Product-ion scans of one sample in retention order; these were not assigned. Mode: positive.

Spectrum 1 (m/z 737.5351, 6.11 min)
strong (>30%): 232.1713 251.8886 275.1329 373.2353 378.0612 381.1790 407.1742 411.3165 419.1930 419.2867 428.2391 429.2447 437.1936 438.1855 457.8331 477.0590 493.4564 510.7874 533.2692 548.3023 560.4680 574.2352 575.5237 586.1728 587.6869 601.0893 614.7119 639.7139 640.5146 647.1963 658.3430 673.6702 676.3696 689.1843 691.3177 734.8531

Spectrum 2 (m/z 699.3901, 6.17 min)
strong (>30%): 122.0726 136.1200 150.1338 187.1423 216.1062 219.0450 265.1356 267.2041 267.2301 281.1336 285.2299 287.2335 301.1785 303.1818 321.2354 345.1852 347.1813 360.2487 365.1346 371.3104 377.2669 390.2744 431.2480 433.2613 437.2060 438.0638 494.9154 497.2561 525.2321 533.2656 537.2850 608.4005 620.1359 622.2343 666.5790 697.4001

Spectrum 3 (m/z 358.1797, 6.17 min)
strong (>30%): 131.0012 146.1128 147.0260 156.0289 162.0858 170.9954 183.0454 194.0944 196.1100 201.0124 211.0595 217.0385 225.0538 228.0512 237.0639 242.1039 243.0991 247.1438 257.9737 258.8888 277.1378 284.8703 286.1382 311.0642 327.1772 353.0731 356.1840
medium (5-30%): 123.1169 125.0638 133.0599 175.0376 187.0334 212.9955 219.0497 317.1732 356.2892

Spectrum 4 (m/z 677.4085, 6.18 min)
strong (>30%): 117.0714 129.0595 163.1465 165.1613 175.1429 177.1664 187.1450 216.1765 238.1899 243.2130 244.2179 261.2148 262.2303 277.1996 363.1976 371.1302 378.0719 476.0195 562.7544 585.8293 675.3586
medium (5-30%): 145.0489 159.1120 163.0623 163.1162 181.1143 183.9837 191.1360 267.1195 291.1598 307.0722 341.2104 409.2273 546.1174 579.2145 656.3871

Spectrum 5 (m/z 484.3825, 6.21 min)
strong (>30%): 236.1475
medium (5-30%): 109.1055 115.0732 130.0885 144.1055 163.1472 175.1460 182.0582 191.1833 200.1251 212.1720 219.1753 222.0784 228.9830 230.0806 237.1520 238.1524 276.8095 279.0903 280.1675 308.2077 314.1589 314.8684 318.8791 323.8135 353.9573 359.3550 366.2624 368.1198 370.8783 408.3432 417.3859 429.2326 464.3553 466.3520 482.3439

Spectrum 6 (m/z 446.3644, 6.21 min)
strong (>30%): 236.1473 428.3420
medium (5-30%): 98.9725 103.0369 109.1060 132.8728 144.0970 148.1217 162.1142 167.0755 180.1385 211.2048 212.1285 216.0396 224.0344 225.0933 235.1226 237.0738 237.1538 247.0882 256.1331 262.0987 278.0493 321.1864 341.2812 363.1342 366.2993 368.1923 377.0636 380.9345 381.2298 384.3139 422.8075 430.3467 431.1275 444.1557

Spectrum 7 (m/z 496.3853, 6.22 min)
strong (>30%): 236.1487 237.1488 313.2776 494.3100 494.3280 494.3609
medium (5-30%): 67.9463 143.0189 161.0945 163.1447 176.1088 184.0648 196.0492 220.9350 233.1795 244.2494 253.1603 268.2209 294.9905 301.8222 323.0582 326.3058 354.8753 357.9076 370.3457 370.8599 374.8445 406.0137 409.0594 414.0825 418.9855 425.2913 442.2031 465.2007 478.3165 494.3367

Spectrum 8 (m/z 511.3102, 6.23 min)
strong (>30%): 97.0631 99.0814 104.1045 105.1080 127.1070 132.1031 157.0979 170.0681 176.9657 185.0382 187.1457 205.0772 231.2112 233.0854 233.1218 237.1474 240.0959 241.1982 243.1992 243.2830 248.1595 265.1624 275.1002 298.8697 325.2012 341.1785 343.0781 370.0778 398.1714 402.4524 415.8058 468.1979 481.4080 482.3430 493.5542 509.5292

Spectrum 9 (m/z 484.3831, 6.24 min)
strong (>30%): 236.1489 466.3527
medium (5-30%): 93.0810 95.0907 128.1097 133.0977 142.9785 144.1041 159.1126 161.9318 164.0434 165.0391 184.0707 185.0387 192.9322 193.1590 204.9433 218.1247 235.8741 237.1512 246.1069 259.0765 259.1715 303.1447 311.1395 323.1585 354.9092 357.1889 421.0171 422.3699 428.8701 439.4035 444.5251 447.0549 460.3540 482.3998

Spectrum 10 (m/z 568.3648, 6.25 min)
strong (>30%): 146.9783 158.9620 184.0722 279.1757 566.3941
medium (5-30%): 106.1087 122.9145 153.0579 185.0766 195.1029 197.1293 199.0286 216.8948 218.9338 236.1462 251.1250 258.1216 280.0710 311.2297 321.1295 331.1324 333.0729 370.9359 380.8454 407.8327 434.3033 442.3624 461.2256 468.1806 479.7238 479.9287 493.3155 496.1887 506.2368 512.2870 531.2906

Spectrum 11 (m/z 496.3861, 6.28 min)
strong (>30%): 236.1477
medium (5-30%): 52.9870 108.9086 111.1194 137.1371 139.0785 144.1016 162.1167 175.1065 179.0582 187.1211 191.9491 221.0830 237.1535 238.1476 259.1169 265.1514 299.0773 313.1049 326.3091 331.1793 337.1134 337.2742 362.8990 397.8576 399.3119 400.2710 405.1759 409.2164 431.2391 453.3768 467.3993 476.3319 478.3537 493.3170 494.3352

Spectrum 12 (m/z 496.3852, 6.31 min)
strong (>30%): 236.1505
medium (5-30%): 96.8908 104.1006 105.0736 121.1061 122.0997 123.1201 131.0805 135.0778 141.8340 144.9203 161.1354 184.0684 197.0208 212.9939 218.1357 231.1270 234.1324 237.1535 239.1475 251.1855 255.1219 335.2590 353.2658 356.3363 375.2735 377.1419 412.9787 419.8427 423.2918 436.0482 440.2393 443.1801 478.3506 479.7772 494.3242

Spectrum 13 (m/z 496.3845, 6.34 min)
strong (>30%): 236.1480
medium (5-30%): 109.1043 121.0989 123.0406 125.1358 144.1006 184.0739 198.0503 200.1341 207.0963 216.9921 227.9578 229.0710 236.0795 236.1843 237.1525 238.1606 238.9845 239.2266 259.1017 278.2129 281.0919 282.0304 284.1570 313.2750 337.0121 341.0470 366.8618 387.2197 391.2958 399.0785 414.2417 422.4365 478.3500 479.3558 494.2765

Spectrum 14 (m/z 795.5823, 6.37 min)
strong (>30%): 104.1025 112.0805 166.0560 177.1221 190.1667 211.0923 235.1321 259.1814 288.0719 291.1882 297.1862 306.1291 321.1690 367.0861 389.2269 393.3254 419.2999 432.1826 440.2179 441.2081 441.2374 481.9326 485.0794 511.2788 532.9670 541.3024 542.2892 551.0613 587.3456 600.8954 612.2729 612.7162 629.1772 725.3785 792.4604 792.9581

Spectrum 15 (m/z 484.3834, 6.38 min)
strong (>30%): 236.1487 465.3784
medium (5-30%): 95.0868 104.1044 126.0254 127.1136 131.0710 140.1368 151.1089 165.0825 175.1092 182.0593 187.0938 188.9579 203.0612 237.1508 243.9570 258.1375 258.2718 275.1133 295.2162 307.1638 314.2718 323.7562 330.0863 379.1861 385.2978 393.2814 396.8776 404.0269 416.9753 422.3615 439.1071 440.3592 466.3805 469.3914

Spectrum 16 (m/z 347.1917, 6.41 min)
strong (>30%): 50.0712 111.0816 133.1068 191.0374 245.0961 247.1601 267.8917 267.9341 289.1438 294.8503 300.1424 309.1272 322.1451 329.2261 331.2632
medium (5-30%): 109.0686 113.0601 139.1090 147.0360 152.0228 163.1497 175.1565 203.1406 205.1312 235.1347 236.1215 247.1132 271.0938 281.1137 289.2177 291.1191 300.1852 304.8344 309.2637 326.0917 335.1577

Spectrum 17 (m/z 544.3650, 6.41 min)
strong (>30%): 184.0704
medium (5-30%): 68.8929 83.9787 104.0211 104.1102 121.0962 123.0380 147.1229 173.0162 185.0762 193.0799 219.0956 222.0724 225.2126 233.1490 246.9411 251.0807 275.1682 279.1204 281.1744 301.1378 306.1912 313.2774 339.1335 363.2326 377.0557 386.4745 429.2421 434.3568 437.9607 440.2296 441.2868 500.2800 524.9689 527.3612 541.3987

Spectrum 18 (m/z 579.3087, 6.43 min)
strong (>30%): 180.1490 247.1411 267.1069 270.1833 286.8529 290.1762 301.1396 302.1746 312.0840 322.8825 333.1668 347.2004 349.2432 353.2608 354.2752 355.2970 365.1125 423.1836 462.0673 485.4683 503.9635 577.2952
medium (5-30%): 251.0521 278.2050 287.0451 307.1843 340.9463 353.8295 365.1923 366.1362 370.8816 414.8802 479.3002 487.0879 525.2895 575.0508

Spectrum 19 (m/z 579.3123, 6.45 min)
strong (>30%): 230.9959 353.2625
medium (5-30%): 104.1103 116.1087 118.1183 140.9128 149.0191 163.0758 173.0946 182.0989 198.9411 209.1327 212.9726 247.0471 254.1330 263.1788 265.1230 269.1960 277.1999 301.1167 312.1929 313.2312 341.0386 341.0612 349.1501 351.2293 382.0535 409.0869 414.2722 433.7881 454.8478 461.2973 500.2037 521.3262 544.1989 573.1334

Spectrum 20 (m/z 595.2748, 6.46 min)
strong (>30%): 131.0799 138.9070 153.1043 164.0813 181.0958 233.0940 239.0818 259.2415 267.1491 289.1498 293.0549 295.0242 300.9923 326.1667 329.2122 331.1987 332.0777 332.1845 343.1511 377.1480 401.0472 401.1628 409.2358 421.0897 426.1941 450.0595 485.5295 493.0138 496.5867 525.2829 534.2481 534.3355 537.2918 543.2614 593.2822 593.3539

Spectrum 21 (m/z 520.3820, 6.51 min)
strong (>30%): 184.0746 236.1462 431.2797
medium (5-30%): 128.0803 146.9853 151.9835 155.0414 162.1039 163.0709 173.1288 193.0730 218.1421 233.1975 242.2841 265.0455 267.2990 273.1063 278.1255 288.1254 300.8994 307.1740 311.1777 323.1761 359.2529 380.1383 415.2769 417.1458 428.2515 431.7762 432.3886 435.3861 459.2822 460.2766 490.7719 496.3788 504.3538

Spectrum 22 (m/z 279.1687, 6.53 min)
strong (>30%): 91.0548 95.0830 109.1020 110.1001 117.0719 118.9182 120.9935 121.0329 123.0823 128.9831 130.9999 133.0684 133.1024 137.0557 142.0164 143.0001 149.0225 150.0272 151.1531 152.1079 154.0791 158.9897 176.9711 178.1169 183.1027 194.0730 217.0181 224.1311 225.1234 229.0104 233.0916 235.9461
medium (5-30%): 96.0657 150.0881 196.0049 203.0190

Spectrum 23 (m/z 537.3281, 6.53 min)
strong (>30%): 104.1088 109.0634 121.1008 147.1135 156.0545 173.1370 177.0930 177.1241 179.1090 186.1288 190.1145 194.9975 203.1466 208.1012 212.1143 215.1456 216.0545 221.1158 241.0686 242.2877 247.1198 264.1686 269.2037 271.1171 275.1566 289.1484 306.0837 320.8907 321.1689 344.9796 365.0867 395.2500 417.0977 437.1371 534.3141 535.2945

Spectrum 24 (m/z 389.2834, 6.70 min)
strong (>30%): 134.0704 135.0031 137.0948 149.0287 150.0704 152.0838 177.0816 181.0768 195.0578 207.0250 207.0537 210.1151 220.0241 223.9593 240.0211 253.0867 255.1649 265.1129 268.9214 274.1428 288.2632 291.1903 294.3200 298.0881 303.0743 314.1192 318.1109 318.2138 319.1803 325.1965 351.3809 370.3293 376.7302 387.1751 387.2121 387.2604

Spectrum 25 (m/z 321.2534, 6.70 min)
strong (>30%): 95.0496 105.0730 113.9908 118.9156 122.0726 123.1164 126.1010 136.9294 139.0101 140.9221 149.0578 152.1084 163.1035 179.1402 180.1487 196.9471 198.1276 200.8883 204.9169 210.8890 213.1350 217.1139 223.0904 239.0138 246.9655 249.9459 253.0614 256.9389 258.0984 265.0157 265.1745 270.0552 283.9137 319.1874 319.3155
medium (5-30%): 109.8972

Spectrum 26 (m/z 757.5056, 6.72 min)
strong (>30%): 104.1044 244.7838 281.1234 329.2214 361.2767 363.1730 366.0629 369.1043 369.1808 375.1785 381.2634 391.2417 392.3259 407.1749 417.3437 419.1763 426.1028 432.2838 435.1397 460.2794 463.2820 488.1811 497.2778 499.3528 504.3594 555.2997 572.2986 603.1583 620.0908 665.1712 701.4737
medium (5-30%): 333.1587 363.2048 377.2206 386.1759 423.1498

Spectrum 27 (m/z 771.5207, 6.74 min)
strong (>30%): 104.1084 116.1131 197.0816 250.0849 294.1534 336.1891 346.8743 347.1487 353.1711 354.8375 377.2759 388.1626 392.3028 393.3142 406.2340 407.2616 413.1754 417.2799 419.1550 427.2470 445.2624 448.2714 451.2261 453.2197 457.3945 461.2636 493.3502 496.7424 506.3123 605.1071 621.1389 639.0948 658.7924 686.0318 705.3557 708.4515

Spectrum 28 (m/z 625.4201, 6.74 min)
strong (>30%): 104.1084 121.0633 173.0188 203.0072 240.9136 286.3072 297.9890 303.1477 307.1396 315.2121 322.6503 323.0794 331.1754 332.1868 341.1560 343.8818 347.1412 351.1728 361.2361 365.1900 366.7269 378.1733 413.1552 484.2808 487.1408 491.2172 504.3481 533.2553 535.5513 535.7863 539.2451 579.2922 595.3011 609.2686 621.8881 623.4029

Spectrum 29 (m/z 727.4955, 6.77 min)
strong (>30%): 75.9229 115.0668 117.0890 149.0632 206.9484 245.0620 248.1971 283.1673 305.1405 320.1920 365.2271 376.2409 377.1526 379.2428 389.2431 390.2756 390.3189 393.3346 423.2129 427.2228 480.2121 482.3691 486.2632 491.1339 496.4192 530.1488 530.3000 539.9597 549.3380 556.2686 580.2755 600.2557 600.2870 669.2405 670.3429 696.2464

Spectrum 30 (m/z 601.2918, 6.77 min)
strong (>30%): 104.1057 183.0621 207.1403 222.1141 226.0918 227.0295 249.1104 255.1053 256.2957 258.2847 267.1301 278.2220 294.1707 323.2086 335.2231 345.0163 345.1937 353.1565 374.6713 411.1272 419.2749 429.1585 437.1949 443.1454 445.2770 468.7363 474.0602 494.1911 504.3504 556.0808 557.7248 581.2060 583.2927 596.8130 598.2337 598.3798

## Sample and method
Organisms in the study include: Acropora, Porites
MS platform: maXis
Transect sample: C
Extract: 70% methanol
Method: maXis qTOF positive mode
Material: coral or algae tissue disc
Setting: Starbuck island
Dataset: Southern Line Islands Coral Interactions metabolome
